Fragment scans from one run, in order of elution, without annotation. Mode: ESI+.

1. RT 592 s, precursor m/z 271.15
peaks = [(170.015, 13), (171.037, 26), (211.087, 10), (225.140, 20), (227.088, 6), (235.125, 13), (243.143, 6), (253.092, 100)]

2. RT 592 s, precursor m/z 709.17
peaks = [(273.085, 5), (400.125, 4), (523.433, 5), (551.381, 4), (554.245, 4), (581.211, 5), (602.772, 5), (629.314, 6), (637.332, 4), (646.322, 11), (646.873, 8), (654.973, 9), (663.382, 4), (664.292, 8), (665.259, 22), (666.167, 4), (671.525, 5), (672.602, 8), (673.190, 14), (673.983, 7), (678.257, 9), (690.243, 51), (691.157, 100), (692.132, 9), (700.171, 8)]

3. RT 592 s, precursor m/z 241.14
peaks = [(181.015, 5), (195.032, 5), (213.145, 4), (223.033, 36), (223.981, 100)]

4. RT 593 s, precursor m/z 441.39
peaks = [(367.256, 4), (377.137, 5), (379.209, 9), (380.146, 4), (381.237, 5), (382.127, 5), (395.103, 11), (397.221, 11), (398.275, 11), (405.057, 15), (406.264, 9), (409.163, 7), (410.165, 5), (411.190, 4), (423.097, 100), (424.107, 46), (425.082, 6), (431.960, 7)]

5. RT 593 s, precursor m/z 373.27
peaks = [(137.948, 8), (156.042, 13), (188.020, 100), (328.165, 4), (354.185, 5), (355.111, 24), (356.133, 16)]

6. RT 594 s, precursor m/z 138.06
peaks = [(69.096, 8), (93.873, 6), (95.967, 54), (96.982, 12), (109.945, 8), (111.057, 4), (119.947, 100), (120.928, 8)]

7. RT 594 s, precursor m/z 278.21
peaks = [(149.894, 4), (164.113, 6), (174.136, 13), (178.105, 100), (192.175, 4), (204.191, 6), (218.105, 5), (219.216, 4), (232.142, 18), (234.167, 10), (235.025, 5), (236.108, 13), (242.133, 6), (246.136, 7), (250.115, 6), (260.081, 92), (261.006, 15)]

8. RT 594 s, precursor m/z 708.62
peaks = [(501.122, 5), (562.295, 4), (607.869, 4), (610.201, 5), (628.063, 10), (646.129, 8), (647.289, 9), (663.070, 5), (663.922, 6), (664.437, 14), (672.049, 15), (673.064, 17), (690.168, 100), (691.152, 41), (691.978, 6), (699.398, 7), (700.140, 7)]

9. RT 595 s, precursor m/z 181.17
peaks = [(123.031, 100), (134.937, 6), (138.994, 10), (139.929, 5), (153.125, 6), (163.009, 21), (164.114, 33)]

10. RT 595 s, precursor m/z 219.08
peaks = [(146.997, 100), (148.083, 5), (159.144, 4), (176.057, 4), (177.109, 6), (190.968, 5), (201.042, 33)]

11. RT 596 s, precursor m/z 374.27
peaks = [(138.052, 6), (156.014, 13), (188.117, 100), (189.086, 21), (330.169, 4), (331.176, 4), (338.246, 6), (356.178, 42), (357.111, 15)]

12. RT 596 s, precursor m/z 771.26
peaks = [(551.696, 4), (580.362, 5), (600.845, 4), (673.211, 10), (689.273, 4), (691.378, 15), (695.285, 5), (699.380, 6), (709.114, 5), (711.369, 5), (717.283, 6), (725.180, 5), (727.212, 17), (732.572, 6), (734.227, 6), (734.878, 10), (739.535, 7), (740.327, 5), (744.144, 7), (748.901, 5), (752.470, 29), (753.162, 100), (753.939, 10), (754.516, 7), (757.118, 7), (762.046, 14)]

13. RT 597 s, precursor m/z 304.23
peaks = [(139.957, 4), (204.120, 100), (205.078, 14), (244.182, 8), (258.028, 11), (260.220, 10), (261.044, 5), (262.131, 7), (268.046, 6), (276.067, 6), (286.132, 75), (287.025, 21)]

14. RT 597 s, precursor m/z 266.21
peaks = [(98.075, 7), (150.061, 4), (178.179, 8), (180.117, 4), (192.134, 38), (204.033, 4), (206.127, 8), (220.119, 14), (222.204, 7), (230.194, 9), (238.232, 6), (248.086, 100), (249.201, 8)]

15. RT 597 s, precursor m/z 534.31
peaks = [(406.178, 6), (472.126, 5), (473.088, 6), (488.077, 7), (489.328, 5), (490.216, 12), (491.172, 8), (498.138, 10), (498.914, 18), (512.782, 6), (515.396, 6), (516.214, 72), (517.149, 100), (524.797, 10), (525.696, 5)]

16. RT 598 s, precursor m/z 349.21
peaks = [(215.168, 100), (216.088, 10), (331.092, 20), (332.149, 6), (340.235, 15)]

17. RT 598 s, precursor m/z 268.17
peaks = [(165.988, 6), (170.086, 4), (208.028, 5), (210.164, 4), (222.134, 12), (223.050, 8), (231.959, 6), (233.042, 5), (236.035, 5), (239.955, 24), (250.111, 100), (251.128, 11)]

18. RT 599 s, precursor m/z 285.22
peaks = [(196.066, 6), (211.965, 7), (224.129, 100), (239.105, 8), (241.170, 5), (256.121, 4), (257.152, 6), (267.058, 69), (268.044, 7), (275.820, 4)]

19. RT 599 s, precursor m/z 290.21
peaks = [(203.066, 5), (204.155, 65), (216.226, 5), (226.185, 4), (230.194, 10), (231.103, 6), (244.170, 21), (245.223, 6), (246.090, 11), (247.100, 4), (248.091, 8), (254.041, 5), (258.086, 5), (262.198, 7), (272.046, 100), (273.040, 20), (275.151, 4), (281.171, 4)]

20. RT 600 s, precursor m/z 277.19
peaks = [(217.128, 21), (231.030, 7), (235.266, 5), (259.095, 100), (260.187, 12)]

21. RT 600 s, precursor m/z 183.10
peaks = [(110.926, 11), (122.924, 16), (125.032, 5), (137.045, 11), (141.021, 9), (141.862, 30), (152.991, 68), (154.989, 7), (164.960, 100)]

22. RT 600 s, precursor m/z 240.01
peaks = [(111.912, 5), (156.985, 6), (161.049, 20), (180.074, 17), (194.103, 10), (194.961, 7), (208.004, 7), (212.006, 5), (221.123, 8), (222.006, 100), (222.965, 6), (224.913, 8), (231.134, 5)]

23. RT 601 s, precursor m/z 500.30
peaks = [(420.202, 10), (438.298, 6), (446.369, 4), (454.066, 4), (454.972, 5), (456.257, 6), (457.362, 6), (464.243, 31), (465.153, 11), (482.203, 100), (483.165, 46), (491.360, 8)]

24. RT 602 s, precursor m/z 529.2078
peaks = [(321.044, 68), (338.084, 100), (466.115, 8), (483.113, 13), (484.124, 51), (485.196, 4), (493.093, 4), (501.189, 89), (510.229, 8), (511.230, 37), (512.086, 55)]

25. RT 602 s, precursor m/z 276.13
peaks = [(172.055, 17), (202.236, 4), (204.185, 4), (215.065, 6), (216.033, 4), (230.149, 11), (232.153, 13), (234.209, 19), (246.169, 5), (247.175, 5), (248.160, 9), (257.213, 5), (258.057, 100), (259.206, 11)]

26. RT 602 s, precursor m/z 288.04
peaks = [(138.923, 7), (148.018, 8), (181.999, 6), (188.064, 10), (211.917, 34), (213.010, 23), (213.958, 100), (222.062, 5), (223.010, 8), (228.109, 16), (229.270, 6), (230.111, 4), (242.093, 11), (243.078, 7), (244.122, 11), (245.980, 5), (252.189, 6), (256.130, 5), (259.127, 5), (259.992, 5), (269.089, 31), (270.171, 46)]

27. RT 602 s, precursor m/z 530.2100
peaks = [(321.127, 73), (322.041, 30), (338.082, 100), (339.077, 41), (466.136, 8), (467.176, 8), (483.084, 7), (484.172, 55), (485.181, 36), (494.092, 8), (495.013, 7), (496.131, 5), (501.185, 96), (502.164, 52), (511.155, 12), (512.176, 90), (513.151, 43)]

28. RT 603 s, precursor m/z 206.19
peaks = [(147.130, 6), (150.079, 12), (163.019, 7), (164.068, 48), (176.106, 11), (178.059, 5), (188.080, 17), (191.087, 100)]

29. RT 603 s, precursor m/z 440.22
peaks = [(176.043, 11), (178.029, 9), (220.172, 39), (221.113, 4), (248.110, 6), (262.190, 5), (263.070, 8), (276.198, 6), (334.204, 26), (342.130, 4), (348.117, 6), (378.154, 100), (379.251, 21), (392.171, 5), (396.171, 13), (404.193, 5), (410.172, 56), (411.196, 16), (421.234, 7), (422.135, 45), (423.203, 13)]

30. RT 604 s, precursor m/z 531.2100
peaks = [(321.142, 20), (322.154, 46), (323.075, 16), (338.120, 32), (339.031, 61), (340.130, 20), (467.205, 10), (468.125, 6), (484.226, 12), (485.226, 51), (486.232, 24), (487.204, 6), (495.074, 9), (496.132, 8), (497.266, 4), (499.235, 6), (501.216, 5), (502.245, 78), (503.218, 43), (512.110, 20), (513.144, 100), (514.088, 48), (521.677, 5)]

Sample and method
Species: Spheciospongia vesparium
Instrument: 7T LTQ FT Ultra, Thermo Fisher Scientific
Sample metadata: material: seawater dissolved organic matter extract; setting: near-shore hard bottom reef; treatment: exhalent seawater; method: reverse phase LC, positive ESI, FT-ICR
Data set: MetaboLights MTBLS281 - GNPS Sponge exhalent seawater contains a unique chemical profile of dissolved organic matter
Repository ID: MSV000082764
